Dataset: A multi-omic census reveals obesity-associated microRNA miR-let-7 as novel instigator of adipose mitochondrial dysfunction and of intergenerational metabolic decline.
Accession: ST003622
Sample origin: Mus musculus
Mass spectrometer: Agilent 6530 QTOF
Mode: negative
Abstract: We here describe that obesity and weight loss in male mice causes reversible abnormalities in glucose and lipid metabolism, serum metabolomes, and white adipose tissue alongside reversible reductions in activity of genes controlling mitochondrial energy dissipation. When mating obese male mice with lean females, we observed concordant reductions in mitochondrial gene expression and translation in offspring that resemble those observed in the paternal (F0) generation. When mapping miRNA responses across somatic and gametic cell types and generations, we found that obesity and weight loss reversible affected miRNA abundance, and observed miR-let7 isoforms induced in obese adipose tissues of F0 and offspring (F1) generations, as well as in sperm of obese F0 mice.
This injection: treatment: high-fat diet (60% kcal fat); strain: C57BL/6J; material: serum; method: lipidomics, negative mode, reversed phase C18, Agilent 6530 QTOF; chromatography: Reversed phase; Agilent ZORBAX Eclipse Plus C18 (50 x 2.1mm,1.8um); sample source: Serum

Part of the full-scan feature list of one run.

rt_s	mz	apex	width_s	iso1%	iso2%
352	892.607	1.3e5	7	55	17
352	1654.200	8.9e3	6	107	61
352	832.598	4.9e3	9	45	24
352	898.605	9.4e3	6	-	-
353	772.528	5.6e4	6	51	-
353	974.610	4.2e3	12	58	-
353	868.608	7.0e5	7	57	17
353	794.569	1.2e4	7	58	22
353	922.585	6.7e3	7	54	22
353	1678.199	6.3e3	7	107	65
353	872.618	5.8e3	8	25	-
354	854.580	6.7e3	8	51	-
354	726.538	5.6e3	9	36	-
354	830.545	6.5e3	5	51	-
356	950.609	2.6e4	10	55	-
356	591.425	8.1e3	6	43	18
356	750.537	2.1e4	14	44	-
356	817.640	6.1e3	9	-	-
356	804.610	5.4e3	9	49	-
358	1032.612	4.4e3	10	58	-
360	742.538	1.2e5	7	44	13
360	772.624	5.8e3	6	54	-
360	824.541	2.0e4	7	50	16
361	895.624	8.8e3	8	-	-
361	820.605	2.1e4	7	51	17
362	598.540	2.2e4	7	41	10
363	790.538	5.1e4	6	49	17
363	367.357	2.0e4	12	24	6
364	930.549	4.9e3	8	60	26
364	760.527	4.0e3	14	-	-
364	766.538	2.1e5	7	46	13
364	848.543	3.3e4	7	52	16
365	582.544	4.3e3	7	50	-
366	871.625	4.2e4	8	32	-
366	952.624	1.3e4	8	53	20
366	642.566	7.7e3	7	47	15
366	1034.626	4.4e3	8	-	-
367	700.527	9.5e3	7	46	-
367	473.398	4.1e4	12	33	7
368	561.451	4.2e3	6	40	-
369	702.542	4.9e3	9	-	-
370	858.622	1.2e4	8	55	18
371	843.659	1.7e4	8	-	-
373	156.995	5.4e3	21	-	-
373	846.622	1.5e5	8	50	15
373	1010.628	6.3e3	11	59	25
373	883.626	4.1e3	11	-	-
374	928.625	2.2e4	9	52	19
375	882.622	7.0e3	11	-	-
375	869.665	1.9e4	8	-	-
375	915.599	8.0e3	7	63	24
377	871.648	5.6e3	10	-	-
378	831.656	8.9e3	8	53	-
379	814.640	3.3e4	7	50	-
379	854.627	7.1e3	7	53	-
379	754.619	3.9e4	7	49	15
379	487.377	9.3e3	8	32	12
380	790.593	4.5e3	7	-	-
381	381.372	7.4e3	19	-	-
382	857.668	9.2e3	8	-	-
382	561.450	5.8e3	6	38	22
383	1085.720	4.0e3	6	68	33
383	726.543	1.8e4	7	47	-
384	856.548	1.9e4	7	53	-
384	744.554	1.0e4	8	49	18
384	774.543	1.1e5	7	49	-
384	938.553	4.9e3	7	62	-
386	750.543	8.5e4	7	47	-
386	832.547	1.5e4	7	56	-
386	914.557	4.0e3	6	-	-
387	728.558	2.2e4	7	46	13
388	810.562	5.0e3	8	49	18
388	940.579	4.2e3	9	-	-
388	816.650	1.8e4	8	51	-
389	776.558	9.2e4	8	46	-
389	858.565	1.6e4	8	52	-
390	624.555	1.3e4	7	46	21
390	752.558	6.8e4	7	46	-
391	834.561	1.4e4	7	52	16
391	954.642	5.4e3	14	66	-
391	916.569	3.9e3	8	53	27
391	872.639	2.8e4	13	56	18
392	621.472	6.6e3	16	53	13
394	840.655	2.3e4	16	52	-
394	922.657	7.7e3	10	50	-
394	842.670	2.9e4	7	50	-
394	896.639	2.2e4	7	56	24
394	844.651	6.3e3	6	-	-
394	978.642	4.1e3	7	57	-
395	780.634	2.9e4	10	54	16
396	920.640	6.2e3	11	68	-
397	605.477	2.8e4	7	41	10
397	1009.680	6.6e3	8	56	23
398	845.674	9.2e4	8	53	16
398	927.677	1.7e4	8	59	22
398	778.573	2.5e4	7	50	-
398	771.635	4.0e3	9	54	-
399	806.649	2.1e4	7	51	16
399	866.672	1.5e4	7	57	-
399	860.578	5.3e3	4	-	-
